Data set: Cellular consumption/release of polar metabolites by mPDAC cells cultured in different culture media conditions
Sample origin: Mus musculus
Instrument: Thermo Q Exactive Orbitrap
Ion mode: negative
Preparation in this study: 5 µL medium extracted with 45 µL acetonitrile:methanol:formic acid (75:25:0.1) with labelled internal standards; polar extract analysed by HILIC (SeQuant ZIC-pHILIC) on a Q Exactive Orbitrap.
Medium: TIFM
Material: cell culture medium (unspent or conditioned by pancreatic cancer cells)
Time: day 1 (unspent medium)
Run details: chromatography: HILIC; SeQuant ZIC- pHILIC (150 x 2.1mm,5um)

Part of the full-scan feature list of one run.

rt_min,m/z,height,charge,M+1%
11.43,314.908,1.6e5,-,-
11.43,72.994,1.4e5,-,-
11.43,454.980,1.3e5,-,-
11.43,159.475,1.1e5,-,-
11.43,180.953,8.1e4,-,-
11.43,159.012,7.1e4,-,-
11.43,365.016,6.5e4,-,-
11.43,632.788,6.1e4,-,-
11.43,350.362,5.5e4,-,-
11.43,237.982,4.6e4,-,-
11.43,104.413,4.4e4,-,-
11.43,250.850,4.1e4,-,-
11.43,167.021,4.0e4,-,-
11.43,119.312,3.7e4,-,-
11.43,165.601,3.7e4,-,-
11.43,192.244,3.7e4,-,-
11.43,88.005,3.6e4,-,-
11.43,320.558,3.5e4,-,-
11.43,256.744,3.5e4,-,-
11.43,728.802,3.4e4,-,-
11.43,85.197,3.3e4,-,-
11.43,99.418,3.3e4,-,-
11.43,79.106,3.3e4,-,-
11.43,94.773,3.1e4,-,-
11.43,329.090,3.0e4,-,-
11.43,74.210,2.8e4,-,-
11.43,506.355,2.7e4,-,-
11.43,80.141,2.1e4,-,-
11.45,139.033,2.4e5,-,-
11.45,267.038,2.0e5,-,-
11.45,274.027,2.0e5,-,-
11.45,423.964,9.7e4,-,-
11.45,637.900,9.3e4,-,-
11.45,308.994,9.2e4,-,-
11.45,159.417,6.4e4,-,-
11.45,865.186,6.1e4,-,-
11.45,662.408,5.5e4,-,-
11.45,88.774,4.5e4,-,-
11.45,128.692,4.2e4,-,-
11.45,206.205,4.1e4,-,-
11.45,523.382,4.1e4,-,-
11.45,264.923,4.1e4,-,-
11.45,436.949,4.1e4,-,-
11.45,221.007,3.9e4,-,-
11.45,197.526,3.8e4,-,-
11.45,216.296,3.7e4,-,-
11.45,162.539,3.5e4,-,-
11.45,469.731,3.5e4,-,-
11.45,74.228,3.3e4,-,-
11.45,88.799,3.3e4,-,-
11.45,287.177,3.3e4,-,-
11.45,89.206,3.1e4,-,-
11.45,232.613,3.1e4,-,-
11.45,115.970,3.0e4,-,-
11.45,566.581,3.0e4,-,-
11.45,86.409,2.8e4,-,-
11.45,74.844,2.6e4,-,-
11.45,312.353,2.6e4,-,-
11.45,81.197,2.5e4,-,-
11.45,81.553,2.4e4,-,-
11.47,553.745,7.6e4,-,-
11.47,159.534,5.8e4,-,-
11.47,92.470,4.3e4,-,-
11.47,184.704,3.9e4,-,-
11.47,301.904,3.5e4,-,-
11.47,74.224,2.9e4,-,-
11.47,119.946,2.9e4,-,-
11.47,97.989,2.7e4,-,-
11.49,357.002,2.4e5,-,-
11.49,133.007,2.3e5,-,-
11.49,132.993,1.7e5,-,-
11.49,76.971,1.1e5,-,-
11.49,133.039,1.1e5,-,-
11.49,132.975,1.1e5,-,-
11.49,77.015,8.1e4,-,-
11.49,159.477,7.2e4,-,-
11.49,532.844,6.6e4,-,-
11.49,138.033,5.5e4,-,-
11.49,250.853,4.4e4,-,-
11.49,312.985,3.7e4,-,-
11.49,205.054,3.1e4,-,-
11.49,121.235,2.9e4,-,-
11.49,82.637,2.2e4,-,-
11.51,334.882,2.7e5,-,-
11.51,308.971,2.1e5,-,-
11.51,299.017,5.0e4,-,-
11.51,80.966,4.8e4,-,-
11.51,393.047,4.5e4,-,-
11.51,586.769,4.1e4,-,-
11.51,96.133,1.9e4,-,-
11.53,289.035,1.5e5,-,-
11.53,320.070,1.2e5,-,-
11.53,387.013,9.1e4,-,-
11.53,336.890,5.7e4,-,-
11.55,236.904,1.3e5,-,-
11.55,96.978,1.3e5,-,-
11.55,315.960,8.2e4,-,-
11.55,394.849,8.0e4,-,-
11.55,325.079,6.4e4,-,-
11.55,320.970,6.0e4,-,-
11.55,434.867,4.9e4,-,-
11.55,137.992,4.8e4,-,-
11.55,362.999,4.0e4,-,-
11.55,394.037,3.1e4,-,-
11.55,367.109,2.8e4,-,-
11.55,121.034,2.3e4,-,-
11.57,352.893,2.0e5,-,-
11.57,272.949,1.6e5,-,-
11.57,296.059,8.0e4,-,-
11.57,285.021,5.6e4,-,-
11.57,396.995,5.0e4,-,-
11.57,183.056,4.7e4,-,-
11.57,416.969,4.6e4,-,-
11.57,198.993,2.3e4,-,-
11.57,350.357,2.0e4,-,-
11.59,394.934,7.7e4,-,-
11.59,255.915,7.1e4,-,-
11.59,88.041,3.9e4,-,-
11.59,256.919,3.7e4,-,-
11.59,181.046,2.7e4,-,-
11.61,272.926,2.3e5,-,-
11.61,361.010,7.2e4,-,-
11.61,283.032,6.3e4,-,-
11.61,412.860,4.2e4,-,-
11.61,412.029,3.1e4,-,-
11.61,294.908,1.9e4,-,-
11.63,332.893,1.8e5,-,-
11.63,315.969,4.1e4,-,-
11.63,135.032,3.7e4,-,-
11.63,368.915,3.0e4,-,-
11.63,152.048,2.6e4,-,-
11.65,410.871,1.0e5,-,-
11.65,355.013,9.4e4,-,-
11.65,392.861,7.5e4,-,-
11.65,318.982,6.7e4,-,-
11.65,315.882,6.0e4,-,-
11.65,274.874,5.1e4,-,-
11.65,358.890,3.3e4,-,-
11.65,296.872,3.1e4,-,-
11.65,232.030,3.0e4,-,-
11.65,391.950,2.9e4,-,-
11.65,470.838,2.7e4,-,-
11.65,360.014,2.2e4,-,-
11.67,256.912,4.8e4,-,-
11.67,488.849,2.0e4,-,-
11.69,350.903,1.5e5,-,-
11.69,565.053,1.1e5,1,18
11.69,374.850,8.7e4,-,-
11.69,637.874,2.7e4,-,-
11.69,182.998,2.4e4,-,-
11.69,188.419,2.3e4,-,-
11.71,332.979,4.2e4,-,-
11.71,482.106,3.5e4,-,-
11.71,428.881,2.7e4,-,-
11.71,316.879,2.6e4,-,-
11.71,411.871,2.4e4,-,-
11.71,255.094,2.0e4,-,-
11.73,235.994,1.0e5,-,-
11.73,254.923,9.9e4,-,-
11.73,384.960,8.6e4,-,-
11.73,580.104,6.6e4,-,-
11.73,470.924,3.2e4,-,-
11.73,338.890,2.3e4,-,-
11.73,176.953,2.3e4,-,-
11.75,152.988,2.6e5,-,-
11.75,313.972,1.1e5,-,-
11.75,392.946,1.1e5,-,-
11.75,306.982,9.3e4,-,-
11.75,175.948,8.6e4,-,-
11.75,504.871,7.4e4,1,26
11.75,241.003,7.3e4,-,-
11.75,356.901,5.5e4,-,-
11.75,176.945,5.3e4,-,-
11.75,410.957,3.9e4,-,-
11.75,294.883,3.7e4,-,-
11.75,271.936,3.0e4,-,-
11.75,462.938,2.5e4,-,-
11.75,108.030,2.4e4,-,-
11.75,335.104,2.2e4,-,-
11.75,488.934,2.0e4,-,-
11.75,240.007,2.0e4,-,-
11.77,408.882,1.7e5,1,22
11.77,253.926,1.6e5,1,21
11.77,196.931,2.7e4,-,-
11.77,582.849,2.5e4,-,-
11.77,238.912,2.3e4,-,-
11.77,316.889,2.2e4,-,-
11.77,220.902,2.1e4,-,-
11.79,76.971,1.3e5,-,-
11.79,282.965,1.0e5,-,-
11.79,390.872,9.0e4,1,26
11.79,342.932,6.5e4,-,-
11.79,158.945,5.6e4,-,-
11.79,235.915,5.4e4,-,-
11.79,195.073,4.3e4,-,-
11.79,486.860,4.2e4,-,-
11.79,236.912,2.7e4,-,-
11.79,327.073,2.4e4,-,-
11.79,307.119,2.1e4,-,-
11.81,313.893,5.2e4,-,-
11.81,606.228,2.5e4,-,-
11.81,199.474,2.4e4,-,-
11.81,133.993,2.4e4,-,-
11.81,396.960,2.2e4,-,-
11.81,372.861,2.1e4,-,-
11.83,105.002,9.9e4,-,-
11.83,265.975,6.5e4,-,-
11.83,329.142,4.5e4,-,-
11.83,238.987,2.8e4,-,-
11.83,272.934,2.7e4,-,-
11.87,362.054,1.1e5,1,12
11.87,545.043,3.1e4,-,-
11.87,350.864,2.8e4,-,-
11.87,188.941,2.3e4,-,-
11.87,139.977,2.0e4,-,-
11.89,94.993,4.1e4,-,-
11.89,343.953,3.7e4,-,-
11.89,115.041,3.4e4,-,-
11.89,263.964,3.3e4,-,-
11.89,469.048,2.7e4,-,-
11.89,273.015,2.2e4,-,-
11.91,212.039,6.5e4,-,-
11.91,361.964,2.5e4,-,-
11.91,111.021,2.5e4,-,-
11.91,662.400,2.3e4,-,-
11.93,523.061,9.9e4,-,-
11.93,416.969,7.4e4,-,-
11.93,378.985,4.4e4,-,-
11.93,435.069,3.2e4,-,-
11.95,357.002,2.2e5,-,-
11.95,414.981,1.8e5,1,16
11.95,76.971,1.6e5,-,-
11.95,445.019,1.4e5,-,-
11.95,436.932,1.1e5,1,20
11.95,447.066,9.3e4,-,-
11.95,287.965,7.7e4,-,-
11.95,180.054,6.7e4,-,-
11.95,519.056,6.3e4,-,-
11.95,423.933,3.9e4,-,-
11.95,393.047,3.6e4,-,-
11.95,281.007,3.5e4,-,-
11.95,199.002,3.4e4,-,-
11.95,264.962,3.3e4,-,-
11.95,306.079,3.0e4,-,-
11.95,553.710,2.3e4,-,-
11.95,334.962,2.3e4,-,-
11.95,91.023,2.1e4,-,-
11.97,156.983,1.1e5,-,-
11.97,444.917,1.1e5,1,18
11.97,685.118,3.8e4,-,-
11.97,265.045,3.7e4,-,-
11.97,203.058,3.2e4,-,-
11.97,234.961,3.2e4,-,-
11.97,361.032,2.9e4,-,-
11.97,160.964,2.9e4,-,-
11.97,370.982,2.7e4,-,-
11.97,290.959,2.3e4,-,-
11.99,358.954,2.4e5,1,12
11.99,510.969,2.0e5,-,-
11.99,365.943,9.6e4,-,-
11.99,324.921,3.5e4,-,-
11.99,440.977,2.3e4,-,-
11.99,291.972,2.3e4,-,-
11.99,865.182,2.2e4,-,-
11.99,157.125,2.0e4,-,-
12.01,226.944,2.6e5,-,-
12.01,492.958,5.3e4,-,-
12.01,541.038,2.1e4,-,-
12.01,229.954,2.0e4,-,-
12.04,588.947,4.8e4,-,-
12.04,94.993,4.2e4,-,-
12.04,514.909,4.2e4,-,-
12.04,512.967,3.3e4,-,-
12.04,124.003,2.6e4,-,-
12.04,522.896,2.4e4,-,-
12.04,154.976,2.1e4,-,-
12.04,220.985,1.9e4,-,-
12.06,170.998,2.1e5,-,-
12.06,76.971,2.0e5,-,-
12.06,78.919,4.5e4,-,-
12.06,511.969,4.3e4,-,-
12.06,300.981,3.0e4,-,-
12.06,137.992,2.8e4,-,-
12.06,134.866,2.2e4,-,-
12.06,505.870,2.0e4,-,-
12.08,277.966,3.9e4,-,-
12.08,184.063,3.5e4,-,-
12.08,94.972,2.7e4,-,-
12.08,132.050,2.5e4,-,-
12.08,368.937,2.2e4,-,-
12.08,668.183,2.1e4,-,-
12.08,159.533,2.0e4,-,-
12.10,96.010,1.1e5,-,-
12.10,195.907,7.4e4,-,-
12.10,434.989,2.6e4,-,-
12.10,265.150,2.0e4,-,-
12.12,270.928,6.9e4,-,-
12.12,80.917,5.3e4,-,-
12.12,275.091,3.7e4,-,-
12.12,114.021,2.8e4,-,-
12.12,410.880,2.4e4,-,-
12.12,172.994,2.0e4,-,-
12.14,221.033,1.5e5,-,-
12.16,276.105,1.2e5,-,-
12.16,124.008,9.2e4,-,-
12.16,350.097,7.0e4,-,-
12.16,350.912,5.3e4,-,-
12.16,140.920,3.4e4,-,-
12.16,122.010,3.2e4,-,-
12.16,485.138,2.5e4,-,-
12.16,320.014,2.5e4,-,-
12.16,127.012,2.5e4,-,-
12.16,119.000,2.1e4,-,-
12.18,135.946,1.5e5,-,-
12.18,336.901,7.5e4,-,-
12.18,137.942,5.5e4,-,-
12.18,311.171,4.2e4,-,-
12.18,314.891,2.9e4,-,-
12.18,170.993,2.5e4,-,-
12.18,474.178,2.5e4,-,-
12.18,275.938,2.3e4,-,-
12.20,272.885,1.1e5,-,-
12.20,210.933,9.4e4,-,-
12.20,115.005,9.1e4,-,-
12.20,325.187,2.7e4,-,-
12.20,140.073,2.0e4,-,-
12.22,233.926,5.6e4,-,-
12.22,286.914,4.4e4,-,-
12.22,188.095,4.0e4,-,-
12.22,236.931,3.0e4,-,-
12.22,288.911,2.3e4,-,-
12.22,396.869,2.2e4,-,-
12.22,220.025,2.2e4,-,-
12.22,305.998,2.1e4,-,-
12.22,407.905,2.0e4,-,-
12.22,100.041,2.0e4,-,-
12.24,208.936,2.5e5,-,-
12.24,252.886,1.9e5,-,-
12.24,411.093,9.1e4,1,23
12.24,484.883,4.7e4,-,-
12.24,234.923,4.2e4,-,-
12.24,414.879,3.9e4,-,-
12.24,142.918,3.7e4,-,-
12.24,209.936,3.5e4,-,-
12.24,224.918,3.4e4,-,-
12.24,149.010,2.9e4,-,-
12.24,297.975,2.8e4,-,-
12.24,132.869,2.8e4,-,-
12.24,231.943,2.7e4,-,-
12.24,154.063,2.7e4,-,-
12.24,335.905,2.5e4,-,-
12.24,337.901,2.2e4,-,-
12.24,362.061,2.1e4,-,-
12.24,200.945,1.9e4,-,-
12.26,76.971,2.2e5,-,-
12.26,154.949,2.1e5,-,-
12.26,254.884,1.8e5,-,-
12.26,174.956,1.7e5,-,-
12.26,298.120,9.2e4,-,-
12.26,423.939,4.7e4,-,-
12.26,313.934,4.5e4,-,-
12.26,474.846,2.9e4,-,-
12.26,192.913,2.5e4,-,-
12.26,302.003,2.1e4,-,-
12.28,134.974,2.2e4,-,-
12.28,159.068,2.0e4,-,-
12.28,189.079,2.0e4,-,-
12.30,637.890,3.3e4,-,-
12.30,184.970,3.2e4,-,-
12.30,194.050,2.6e4,-,-
12.30,253.079,2.2e4,-,-
12.32,212.061,1.8e5,-,-
12.32,240.075,7.3e4,-,-
12.32,205.037,5.3e4,-,-
12.32,166.968,5.3e4,-,-
12.32,87.046,2.7e4,-,-
12.32,273.885,2.7e4,-,-
12.32,499.153,2.2e4,-,-
12.32,292.202,2.0e4,-,-
12.34,166.954,2.5e4,-,-
12.34,553.716,2.1e4,-,-
12.34,753.668,2.1e4,-,-
12.34,138.021,2.0e4,-,-
12.36,323.932,1.0e5,1,20
12.36,496.899,9.5e4,1,22
12.36,199.971,8.1e4,-,-
12.36,147.041,5.8e4,-,-
12.36,138.981,4.0e4,-,-
12.36,753.655,2.4e4,-,-
12.36,157.052,2.3e4,-,-
12.38,226.944,2.5e5,-,-
12.38,400.911,1.8e5,1,19
12.38,148.966,1.3e5,-,-
12.38,245.954,1.0e5,-,-
12.38,156.938,1.0e5,-,-
12.38,334.960,7.7e4,-,-
12.38,169.987,5.1e4,-,-
12.38,367.454,2.7e4,-,-
12.38,521.135,2.4e4,-,-
12.40,324.929,6.9e4,-,-
